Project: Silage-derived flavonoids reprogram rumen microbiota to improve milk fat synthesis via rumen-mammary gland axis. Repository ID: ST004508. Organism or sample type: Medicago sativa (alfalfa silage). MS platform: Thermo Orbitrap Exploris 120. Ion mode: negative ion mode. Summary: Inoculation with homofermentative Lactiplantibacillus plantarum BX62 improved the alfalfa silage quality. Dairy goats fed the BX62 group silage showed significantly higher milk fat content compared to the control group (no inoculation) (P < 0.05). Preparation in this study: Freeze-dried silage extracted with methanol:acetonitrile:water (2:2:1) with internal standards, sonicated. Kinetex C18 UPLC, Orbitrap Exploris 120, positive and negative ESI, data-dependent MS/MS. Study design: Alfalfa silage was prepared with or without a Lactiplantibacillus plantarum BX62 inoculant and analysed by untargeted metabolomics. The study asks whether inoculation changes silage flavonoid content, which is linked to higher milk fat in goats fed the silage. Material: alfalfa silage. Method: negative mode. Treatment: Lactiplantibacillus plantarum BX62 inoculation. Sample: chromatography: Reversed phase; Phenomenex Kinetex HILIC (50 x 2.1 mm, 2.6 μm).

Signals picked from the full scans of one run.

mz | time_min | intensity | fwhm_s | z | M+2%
322.2011 | 3.97 | 2.0e6 | 3 | - | -
553.4088 | 3.97 | 1.9e6 | 3 | 1 | -
404.2998 | 3.97 | 1.5e6 | 3 | - | -
415.0655 | 3.97 | 1.3e6 | 6 | - | -
536.2331 | 3.97 | 1.3e6 | 5 | - | -
1004.4683 | 3.97 | 1.1e6 | 3 | 2 | -
474.2842 | 3.97 | 5.1e6 | 4 | 1 | -
237.1485 | 3.97 | 5.0e6 | 3 | 1 | -
345.1820 | 3.97 | 4.5e6 | 4 | - | -
453.1417 | 3.97 | 3.0e6 | 5 | 1 | -
319.1537 | 3.97 | 2.2e6 | 4 | - | -
273.1695 | 3.97 | 1.3e6 | 6 | - | -
641.4592 | 3.97 | 1.1e6 | 3 | - | -
704.3668 | 3.97 | 1.1e6 | 3 | - | -
927.9737 | 3.97 | 9.5e5 | 5 | - | -
448.2189 | 3.98 | 5.0e6 | 5 | 2 | -
185.1174 | 3.98 | 3.4e6 | 9 | - | -
621.4344 | 3.98 | 1.9e6 | 3 | 1 | -
257.1746 | 3.98 | 1.9e6 | 6 | - | -
781.4353 | 3.98 | 1.6e6 | 4 | 1 | -
623.4498 | 3.98 | 1.4e6 | 3 | - | -
404.2109 | 3.98 | 1.3e6 | 9 | 2 | -
372.2009 | 3.98 | 1.2e6 | 4 | - | -
401.2529 | 3.98 | 7.8e6 | 4 | 1 | -
239.0586 | 3.98 | 6.4e6 | 3 | - | -
223.0274 | 3.98 | 5.6e6 | 3 | - | -
347.1977 | 3.98 | 5.5e6 | 6 | - | -
449.3254 | 3.98 | 2.5e6 | 3 | 1 | -
349.1945 | 3.98 | 2.1e6 | 5 | - | -
231.1590 | 3.98 | 1.4e6 | 3 | - | -
393.2236 | 3.98 | 1.2e6 | 5 | - | -
227.0703 | 3.99 | 4.5e6 | 3 | 1 | -
503.3360 | 3.99 | 3.5e6 | 3 | 1 | -
262.1437 | 3.99 | 2.6e6 | 3 | - | -
581.2619 | 3.99 | 1.3e6 | 13 | - | -
829.4559 | 4.00 | 8.2e6 | 5 | 1 | 11
414.2241 | 4.00 | 5.5e6 | 6 | 2 | -
641.3799 | 4.00 | 5.0e6 | 3 | 1 | 33
227.1642 | 4.00 | 4.5e6 | 3 | 1 | -
447.0947 | 4.00 | 3.4e6 | 5 | 1 | -
313.1644 | 4.00 | 2.3e6 | 3 | - | -
695.4340 | 4.00 | 1.7e6 | 3 | 1 | -
303.0863 | 4.00 | 1.6e6 | 3 | - | -
572.3791 | 4.00 | 9.5e5 | 5 | - | -
405.2030 | 4.00 | 9.4e5 | 5 | - | -
955.4915 | 4.00 | 5.2e6 | 4 | 1 | -
287.1640 | 4.00 | 2.1e6 | 3 | 1 | -
569.4037 | 4.00 | 2.1e6 | 4 | 1 | -
549.3779 | 4.00 | 1.9e6 | 3 | 1 | -
348.2013 | 4.00 | 1.2e6 | 6 | - | -
465.3202 | 4.00 | 1.1e6 | 6 | - | -
321.1330 | 4.00 | 1.0e6 | 3 | - | -
619.4188 | 4.00 | 9.8e5 | 7 | - | -
545.3601 | 4.01 | 1.8e6 | 4 | 1 | 42
634.3880 | 4.01 | 1.2e6 | 2 | 2 | -
587.2241 | 4.01 | 9.9e5 | 2 | - | -
370.1855 | 4.01 | 2.1e6 | 3 | - | -
259.1903 | 4.01 | 2.0e6 | 7 | - | -
330.1745 | 4.01 | 1.1e6 | 4 | 2 | -
611.2695 | 4.01 | 9.6e5 | 2 | - | -
411.1312 | 4.01 | 9.5e5 | 8 | - | -
550.2504 | 4.02 | 5.8e6 | 4 | 2 | -
343.1664 | 4.02 | 5.0e6 | 3 | 1 | 29
299.1851 | 4.02 | 3.5e6 | 3 | - | -
387.2372 | 4.02 | 3.3e6 | 3 | 1 | -
423.2736 | 4.02 | 2.8e6 | 3 | 1 | -
498.2453 | 4.02 | 2.5e6 | 5 | 2 | -
421.1156 | 4.02 | 1.2e6 | 5 | - | -
483.2215 | 4.02 | 1.2e6 | 7 | - | -
407.2190 | 4.02 | 1.1e6 | 4 | - | -
707.8817 | 4.02 | 1.0e6 | 4 | - | -
295.0235 | 4.03 | 3.9e6 | 3 | 1 | -
313.0705 | 4.03 | 3.0e6 | 3 | - | -
475.2246 | 4.03 | 2.3e6 | 4 | 2 | -
73.7089 | 4.03 | 1.1e6 | 3 | - | -
428.2644 | 4.03 | 1.1e6 | 3 | - | -
809.3929 | 4.03 | 1.1e6 | 4 | - | -
983.4443 | 4.03 | 9.8e5 | 5 | 1 | -
169.0651 | 4.03 | 9.6e5 | 3 | - | -
491.2192 | 4.03 | 7.6e6 | 5 | 2 | -
239.1642 | 4.03 | 6.6e6 | 4 | 1 | -
751.3881 | 4.03 | 3.5e6 | 5 | 1 | -
359.1769 | 4.03 | 2.3e6 | 24 | - | -
340.2112 | 4.04 | 6.5e6 | 3 | 1 | -
367.1051 | 4.04 | 4.5e6 | 6 | 1 | -
326.2322 | 4.04 | 3.2e6 | 3 | 1 | -
461.1105 | 4.04 | 1.2e6 | 6 | - | -
299.1488 | 4.04 | 1.2e6 | 3 | - | -
269.1381 | 4.04 | 9.7e5 | 4 | - | -
400.3052 | 4.05 | 1.5e6 | 3 | 1 | -
475.2678 | 4.05 | 1.1e6 | 9 | - | -
528.2568 | 4.05 | 9.9e5 | 8 | - | -
297.2059 | 4.05 | 4.7e6 | 4 | 1 | -
349.2134 | 4.05 | 3.9e6 | 3 | 1 | -
367.2243 | 4.05 | 2.0e6 | 3 | - | -
394.2424 | 4.05 | 1.6e6 | 3 | - | -
557.2370 | 4.05 | 1.1e6 | 5 | 2 | -
141.0161 | 4.06 | 2.9e6 | 27 | - | -
809.4308 | 4.06 | 5.6e6 | 6 | 1 | -
257.0809 | 4.06 | 2.0e6 | 2 | - | -
442.3166 | 4.06 | 1.7e6 | 4 | 1 | -
517.3152 | 4.06 | 1.2e6 | 3 | - | -
359.6788 | 4.06 | 1.1e6 | 17 | - | -
783.4508 | 4.06 | 1.1e6 | 4 | 1 | -
211.1330 | 4.07 | 4.3e6 | 3 | 1 | -
939.4547 | 4.07 | 3.6e6 | 4 | 1 | 23
427.2320 | 4.07 | 2.7e6 | 4 | 2 | -
343.2473 | 4.07 | 1.8e6 | 8 | 1 | -
527.2294 | 4.07 | 1.3e6 | 5 | 2 | -
243.1591 | 4.07 | 1.3e6 | 3 | - | -
357.2086 | 4.07 | 9.7e5 | 8 | - | -
763.3517 | 4.08 | 5.5e6 | 29 | - | -
273.0757 | 4.08 | 2.7e6 | 5 | 1 | -
682.4149 | 4.08 | 3.6e6 | 3 | 1 | -
374.1955 | 4.08 | 2.9e6 | 4 | 1 | -
795.4518 | 4.08 | 1.9e6 | 4 | 1 | -
535.2650 | 4.08 | 1.0e6 | 4 | 2 | -
655.3961 | 4.09 | 6.8e6 | 3 | 1 | 40
269.0807 | 4.09 | 5.9e6 | 4 | 1 | -
355.2474 | 4.09 | 5.3e6 | 11 | 1 | -
342.2269 | 4.09 | 5.1e6 | 3 | 1 | -
360.2166 | 4.09 | 3.1e6 | 3 | 1 | -
121.0289 | 4.09 | 2.2e6 | 15 | - | -
709.4504 | 4.09 | 2.2e6 | 3 | 1 | -
418.1906 | 4.09 | 1.9e6 | 5 | - | -
408.1775 | 4.09 | 1.3e6 | 7 | - | -
954.4624 | 4.09 | 1.3e6 | 3 | 2 | -
315.2165 | 4.09 | 9.8e5 | 5 | - | -
403.2689 | 4.10 | 2.5e6 | 4 | 1 | -
237.1486 | 4.10 | 2.3e6 | 6 | - | -
411.2363 | 4.10 | 2.0e6 | 5 | - | -
794.4440 | 4.10 | 1.6e6 | 2 | 2 | -
376.3054 | 4.10 | 1.6e6 | 4 | - | -
434.3015 | 4.10 | 1.5e6 | 4 | - | -
581.2868 | 4.10 | 1.5e6 | 5 | - | -
392.2551 | 4.10 | 1.4e6 | 3 | - | -
421.2575 | 4.10 | 1.1e6 | 7 | - | -
476.2995 | 4.10 | 9.5e5 | 5 | - | -
365.2083 | 4.10 | 4.3e6 | 5 | - | -
661.3570 | 4.10 | 4.0e6 | 5 | - | -
245.1747 | 4.10 | 1.2e6 | 3 | - | -
273.1695 | 4.10 | 1.1e6 | 4 | - | -
333.1329 | 4.11 | 1.4e6 | 5 | - | -
695.3990 | 4.11 | 1.3e6 | 4 | 1 | -
809.9323 | 4.11 | 1.2e6 | 3 | - | -
837.3855 | 4.11 | 1.0e6 | 5 | 1 | -
418.6923 | 4.11 | 1.0e6 | 5 | - | -
487.3411 | 4.12 | 4.8e6 | 3 | 1 | -
155.1070 | 4.12 | 1.4e6 | 3 | - | -
639.3359 | 4.12 | 1.3e6 | 4 | 2 | -
195.1381 | 4.12 | 7.0e6 | 3 | 1 | -
793.3984 | 4.12 | 6.6e6 | 4 | 1 | 15
542.2716 | 4.12 | 5.1e6 | 4 | 2 | -
969.9678 | 4.12 | 3.4e6 | 3 | 2 | -
662.3593 | 4.12 | 2.7e6 | 4 | - | -
381.2265 | 4.12 | 2.5e6 | 5 | 1 | -
467.2270 | 4.12 | 2.1e6 | 5 | 1 | -
447.2371 | 4.12 | 2.1e6 | 5 | 1 | -
881.4325 | 4.12 | 1.7e6 | 3 | 2 | -
571.3390 | 4.12 | 1.5e6 | 3 | 1 | -
598.3575 | 4.12 | 1.2e6 | 3 | - | -
1013.4900 | 4.12 | 1.2e6 | 7 | - | -
728.4052 | 4.12 | 1.1e6 | 3 | 2 | -
249.1485 | 4.13 | 5.3e6 | 3 | 1 | -
468.3250 | 4.13 | 5.0e6 | 3 | 1 | -
72.6033 | 4.13 | 1.8e6 | 2 | - | -
423.2363 | 4.13 | 1.3e6 | 6 | - | -
662.8585 | 4.13 | 1.1e6 | 3 | - | -
474.2838 | 4.14 | 3.6e6 | 5 | - | -
391.2239 | 4.14 | 3.3e6 | 3 | - | -
377.2089 | 4.14 | 2.1e6 | 3 | 1 | 33
505.7364 | 4.14 | 1.6e6 | 6 | - | -
299.1850 | 4.14 | 1.3e6 | 6 | - | -
309.1692 | 4.14 | 1.0e6 | 7 | - | -
241.1798 | 4.14 | 3.0e6 | 3 | - | -
267.1590 | 4.14 | 2.9e6 | 3 | 1 | -
425.2892 | 4.14 | 1.9e6 | 6 | - | -
583.4194 | 4.14 | 1.6e6 | 3 | 1 | -
335.2212 | 4.14 | 1.1e6 | 5 | - | -
731.4269 | 4.14 | 1.1e6 | 2 | 2 | -
473.2155 | 4.14 | 1.0e6 | 4 | - | -
529.3649 | 4.15 | 6.0e6 | 3 | 1 | 66
376.2112 | 4.15 | 3.9e6 | 4 | - | -
556.3835 | 4.15 | 2.9e6 | 3 | 1 | -
896.4405 | 4.15 | 2.4e6 | 3 | 2 | -
808.4038 | 4.15 | 1.2e6 | 3 | 2 | -
295.1902 | 4.16 | 4.4e6 | 3 | 1 | -
549.3779 | 4.16 | 2.9e6 | 5 | 1 | -
505.2348 | 4.16 | 2.8e6 | 5 | - | -
658.3984 | 4.16 | 1.8e6 | 3 | 2 | -
167.1070 | 4.16 | 1.3e6 | 3 | - | -
72.7151 | 4.16 | 1.3e6 | 3 | - | -
424.3050 | 4.16 | 1.3e6 | 5 | - | -
499.7544 | 4.16 | 1.2e6 | 7 | - | -
283.2630 | 4.16 | 3.4e6 | 81 | - | -
72.6036 | 4.16 | 3.4e6 | 3 | - | -
381.1585 | 4.16 | 2.6e6 | 8 | 1 | 70
591.3879 | 4.16 | 2.2e6 | 5 | 1 | -
135.0081 | 4.16 | 2.1e6 | 3 | - | -
439.2682 | 4.16 | 1.2e6 | 5 | - | -
